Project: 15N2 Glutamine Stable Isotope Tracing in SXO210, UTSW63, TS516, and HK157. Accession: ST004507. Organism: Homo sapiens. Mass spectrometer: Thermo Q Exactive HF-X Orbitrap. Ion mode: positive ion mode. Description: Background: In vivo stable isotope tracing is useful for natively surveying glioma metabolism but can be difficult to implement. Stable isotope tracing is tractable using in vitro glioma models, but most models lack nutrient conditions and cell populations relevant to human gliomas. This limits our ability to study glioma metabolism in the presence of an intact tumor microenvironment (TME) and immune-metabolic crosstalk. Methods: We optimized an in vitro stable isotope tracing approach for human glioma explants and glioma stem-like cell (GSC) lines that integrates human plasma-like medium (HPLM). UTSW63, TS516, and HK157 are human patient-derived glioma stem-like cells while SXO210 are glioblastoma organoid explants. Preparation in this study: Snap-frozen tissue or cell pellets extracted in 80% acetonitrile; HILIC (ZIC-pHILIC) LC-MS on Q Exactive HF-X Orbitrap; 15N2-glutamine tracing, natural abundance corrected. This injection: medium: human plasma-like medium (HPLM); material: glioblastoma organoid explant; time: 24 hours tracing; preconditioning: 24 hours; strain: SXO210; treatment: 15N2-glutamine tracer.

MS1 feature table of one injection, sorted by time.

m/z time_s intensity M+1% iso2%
146.081 326 1.1e5 - -
233.914 326 9.7e4 - -
88.050 326 7.5e4 - -
127.050 326 5.3e4 - -
212.164 326 5.2e4 - -
180.138 326 5.2e4 - -
222.083 326 5.1e4 - -
170.117 326 4.4e4 - -
224.127 326 3.4e4 - -
398.849 326 3.3e4 - -
228.006 326 3.2e4 - -
212.089 327 9.6e4 - -
274.164 327 9.4e4 - -
231.142 327 7.4e4 - -
302.195 327 7.3e4 - -
168.113 327 4.7e4 - -
74.061 327 3.8e4 - -
210.997 327 3.5e4 - -
168.067 327 3.0e4 - -
83.059 328 5.1e4 - -
112.895 328 5.0e4 - -
304.210 328 4.3e4 - -
388.126 328 4.2e4 - -
400.242 328 3.1e4 - -
153.063 329 4.3e4 - -
212.032 329 3.4e4 - -
91.094 329 3.2e4 - -
300.201 329 3.1e4 - -
613.244 329 3.1e4 - -
134.081 331 7.4e5 3 -
129.065 331 2.9e5 - -
235.912 331 8.8e4 - -
271.142 331 6.7e4 - -
120.106 331 4.8e4 - -
423.181 331 4.6e4 - -
103.094 331 3.7e4 - -
112.050 332 2.8e5 - -
76.076 332 2.0e5 - -
127.072 332 1.3e5 - -
296.102 333 4.1e4 - -
146.117 334 6.0e5 7 -
212.100 334 1.4e5 - -
212.101 334 1.0e5 - -
260.185 334 4.5e4 - -
84.057 334 3.3e4 - -
102.127 335 3.6e5 - -
87.091 335 3.3e4 - -
87.044 336 1.5e5 - -
232.143 336 1.2e5 - -
113.107 336 6.8e4 - -
131.118 336 6.0e4 - -
270.148 336 4.9e4 - -
142.159 336 4.8e4 - -
106.086 338 3.3e5 - -
262.164 338 1.0e5 - -
103.956 338 3.7e4 - -
287.243 338 3.3e4 - -
118.062 339 1.8e5 - -
86.060 339 1.3e5 - -
166.107 339 1.1e5 - -
103.054 339 1.0e5 - -
75.100 339 9.0e4 - -
248.169 339 8.6e4 - -
188.128 339 8.4e4 - -
208.990 340 1.3e5 - -
431.084 340 7.6e4 - -
86.032 341 1.9e5 - -
176.875 341 8.9e4 - -
344.226 341 7.8e4 - -
322.076 342 8.6e4 - -
203.357 343 1.9e5 - -
88.112 343 9.2e4 - -
205.120 345 6.1e5 - -
144.101 345 5.0e5 - -
156.042 345 4.9e5 - -
138.049 345 3.6e5 - -
136.096 345 2.7e5 - -
84.064 345 2.6e5 - -
119.083 345 2.5e5 - -
84.081 345 2.3e5 - -
252.048 345 1.3e5 - -
311.133 345 1.2e5 - -
77.866 345 1.1e5 - -
199.180 346 4.1e5 - -
176.139 346 3.8e5 - -
140.068 346 3.3e5 - -
223.063 346 2.5e5 - -
104.992 346 2.4e5 - -
114.073 346 1.7e5 - -
126.055 346 1.6e5 - -
77.810 346 1.2e5 - -
615.259 346 1.1e5 - -
102.055 346 9.8e4 - -
177.134 347 7.6e5 - -
225.239 347 7.1e5 - -
204.106 347 5.5e5 - -
371.100 347 4.8e5 - -
145.049 347 4.6e5 - -
204.112 347 4.4e5 - -
204.140 347 3.7e5 - -
464.141 347 2.9e5 - -
329.024 347 2.8e5 - -
300.468 347 1.9e5 - -
382.043 347 1.5e5 - -
225.236 348 4.8e5 - -
204.145 348 3.4e5 - -
332.095 348 2.9e5 - -
166.122 349 5.1e5 - -
313.051 349 4.4e5 - -
185.164 349 4.0e5 - -
187.126 349 2.9e5 - -
130.122 349 2.5e5 - -
117.102 349 1.3e5 - -
328.135 349 1.2e5 - -
123.079 349 1.2e5 - -
225.241 350 3.5e5 - -
161.164 350 3.1e5 - -
161.133 350 3.0e5 - -
72.081 350 2.3e5 - -
168.149 350 1.7e5 - -
248.058 350 1.6e5 - -
250.890 350 1.2e5 - -
220.117 353 4.3e5 - -
332.330 353 7.9e4 - -
117.785 354 1.8e5 - -
116.070 355 2.5e5 - -
139.123 355 7.7e4 - -
319.053 355 6.3e4 - -
248.169 355 6.1e4 - -
111.091 356 5.9e5 - -
107.966 356 2.6e5 - -
116.107 356 1.6e5 - -
148.096 356 1.2e5 - -
114.073 356 1.1e5 - -
157.133 356 8.2e4 - -
169.133 356 8.0e4 - -
235.912 356 6.2e4 - -
252.170 357 1.2e5 - -
118.146 357 1.1e5 - -
335.105 358 1.5e5 - -
108.081 358 5.3e4 - -
590.424 358 4.3e4 - -
208.918 358 4.1e4 - -
212.152 358 3.8e4 - -
123.940 360 1.6e5 - -
139.914 360 1.1e5 - -
138.055 360 6.0e4 - -
296.102 360 3.6e4 - -
245.935 360 3.3e4 - -
87.091 361 1.3e5 - -
133.133 361 9.5e4 - -
98.096 361 8.7e4 - -
163.933 361 6.6e4 - -
372.103 361 6.2e4 - -
126.055 361 4.9e4 - -
297.081 362 8.7e4 - -
94.065 362 6.1e4 - -
174.123 362 4.9e4 - -
184.002 362 4.2e4 - -
162.076 362 3.5e4 - -
660.485 362 3.3e4 - -
160.901 363 5.7e5 - -
196.096 363 4.9e4 - -
151.096 363 3.0e4 - -
115.086 364 5.6e4 - -
228.231 364 4.9e4 - -
313.175 364 4.7e4 - -
115.094 364 4.4e4 - -
124.024 364 3.6e4 - -
165.050 365 6.6e5 - -
159.157 365 9.7e4 - -
370.120 365 3.4e4 - -
160.096 367 1.2e5 - -
118.099 367 3.6e4 - -
101.107 368 1.7e5 - -
112.050 368 9.9e4 - -
88.021 368 7.5e4 - -
113.047 368 5.8e4 - -
190.107 368 4.3e4 - -
448.117 368 4.1e4 - -
438.377 368 3.6e4 - -
212.097 369 1.3e5 - -
181.032 369 9.9e4 - -
140.002 370 8.3e5 - -
86.071 370 8.6e4 - -
244.092 370 3.6e4 - -
112.895 370 3.2e4 - -
206.139 371 6.9e4 - -
125.090 371 5.2e4 - -
332.331 371 3.2e4 - -
459.348 371 3.1e4 - -
265.176 371 3.0e4 - -
160.901 372 7.7e5 - -
170.128 372 4.3e5 - -
154.005 372 2.3e5 - -
181.073 372 3.5e4 - -
196.118 372 3.4e4 - -
205.097 374 2.8e5 11 -
188.070 374 2.1e5 - -
234.917 374 7.3e4 - -
